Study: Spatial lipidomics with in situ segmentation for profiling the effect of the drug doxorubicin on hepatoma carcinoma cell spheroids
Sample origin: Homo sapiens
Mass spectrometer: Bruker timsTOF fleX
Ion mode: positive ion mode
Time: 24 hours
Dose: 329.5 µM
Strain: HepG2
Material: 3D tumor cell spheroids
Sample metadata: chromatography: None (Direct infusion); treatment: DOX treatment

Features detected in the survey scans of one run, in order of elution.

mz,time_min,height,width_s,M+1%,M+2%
245.040,2.25,4.4e3,0,-,-
570.918,2.26,1.6e4,1,29,9
587.920,2.26,1.0e4,1,27,9
357.973,2.26,9.3e3,1,28,77
345.968,2.26,8.3e3,1,-,-
375.983,2.26,5.6e3,1,30,-
497.982,2.26,5.4e3,1,39,16
723.934,2.26,5.0e3,1,39,-
777.852,2.26,4.6e3,1,58,21
383.949,2.26,4.4e3,1,-,-
719.939,2.26,4.2e3,1,-,-
569.911,2.26,4.1e3,1,-,-
365.013,2.26,6.1e3,0,15,-
250.915,2.26,5.5e3,1,-,-
570.918,2.27,1.6e4,0,26,-
365.013,2.27,5.9e3,0,-,-
383.949,2.27,5.5e3,1,-,-
777.853,2.27,5.0e3,0,-,-
569.911,2.27,4.6e3,1,-,-
587.921,2.27,8.6e3,0,30,9
723.934,2.27,4.2e3,1,-,-
274.270,2.28,5.7e3,0,20,-
250.916,2.28,5.6e3,0,-,-
359.972,2.28,5.1e3,1,-,-
245.040,2.28,4.2e3,0,-,-
497.982,2.28,4.1e3,1,-,-
433.233,2.28,7.5e3,0,32,-
357.973,2.29,1.0e4,1,-,-
375.983,2.29,5.6e3,1,-,-
570.918,2.29,1.5e4,1,28,9
587.921,2.29,8.2e3,1,29,-
359.972,2.29,6.1e3,1,-,-
497.981,2.29,4.6e3,1,-,-
723.934,2.29,4.4e3,1,34,14
569.911,2.29,4.0e3,1,-,-
777.853,2.29,3.8e3,1,61,23
719.940,2.29,3.7e3,1,48,25
247.085,2.29,6.1e3,1,14,-
433.233,2.30,7.3e3,1,34,-
274.270,2.31,6.5e3,0,18,-
433.233,2.31,7.1e3,1,32,-
245.041,2.32,4.1e3,2,-,-
381.813,2.33,1.8e4,1,-,-
250.915,2.33,4.5e3,1,7,-
383.949,2.33,4.2e3,1,-,-
344.964,2.34,2.0e4,1,19,-
570.918,2.34,4.9e3,1,-,-
359.972,2.34,4.0e3,1,-,-
495.708,2.34,1.5e4,0,-,-
364.810,2.34,6.8e3,0,11,-
610.610,2.34,5.0e3,0,-,-
494.716,2.34,4.7e3,0,-,-
250.915,2.34,4.2e3,0,-,-
357.973,2.35,7.7e3,0,-,-
570.918,2.35,5.9e3,1,-,-
587.921,2.35,3.9e3,1,-,-
497.982,2.35,3.9e3,1,-,-
250.916,2.36,4.8e3,0,-,-
433.233,2.37,5.8e3,0,40,-
587.921,2.37,3.9e3,1,-,-
250.915,2.37,4.5e3,1,-,-
357.973,2.37,8.7e3,1,26,55
570.918,2.37,6.7e3,1,28,-
375.983,2.37,5.8e3,1,-,-
383.949,2.37,3.8e3,1,-,-
433.233,2.38,6.1e3,0,37,-
274.270,2.38,5.6e3,1,18,-
357.973,2.38,8.4e3,1,27,67
375.983,2.38,5.1e3,1,-,-
570.918,2.39,1.4e4,1,28,9
587.920,2.39,8.0e3,1,26,-
723.934,2.39,5.1e3,1,33,-
569.911,2.39,4.3e3,1,-,-
777.853,2.39,3.9e3,1,66,22
433.233,2.39,1.0e4,1,35,9
383.949,2.40,4.4e3,1,-,-
357.973,2.40,1.0e4,1,23,55
375.983,2.40,6.5e3,1,-,-
247.085,2.40,5.2e3,1,-,-
274.270,2.40,5.5e3,1,-,-
570.918,2.40,1.1e4,1,27,13
587.921,2.40,6.1e3,1,36,-
497.982,2.40,4.2e3,1,-,-
570.918,2.41,1.0e4,0,-,-
587.921,2.41,6.7e3,0,-,-
433.233,2.41,1.2e4,0,36,-
357.973,2.41,1.0e4,2,28,68
274.270,2.41,7.5e3,0,15,-
375.983,2.41,6.8e3,2,25,11
497.982,2.41,4.6e3,2,44,15
247.084,2.41,4.0e3,2,18,-
395.111,2.44,4.5e3,0,17,-
527.151,2.44,3.9e3,0,21,-
760.575,2.45,1.0e4,1,49,11
786.591,2.45,7.2e3,1,49,22
274.039,2.45,6.4e3,1,-,-
758.560,2.45,5.6e3,1,43,-
733.547,2.45,3.9e3,1,46,-
457.013,2.46,4.1e3,0,-,-
357.973,2.47,4.2e3,1,31,-
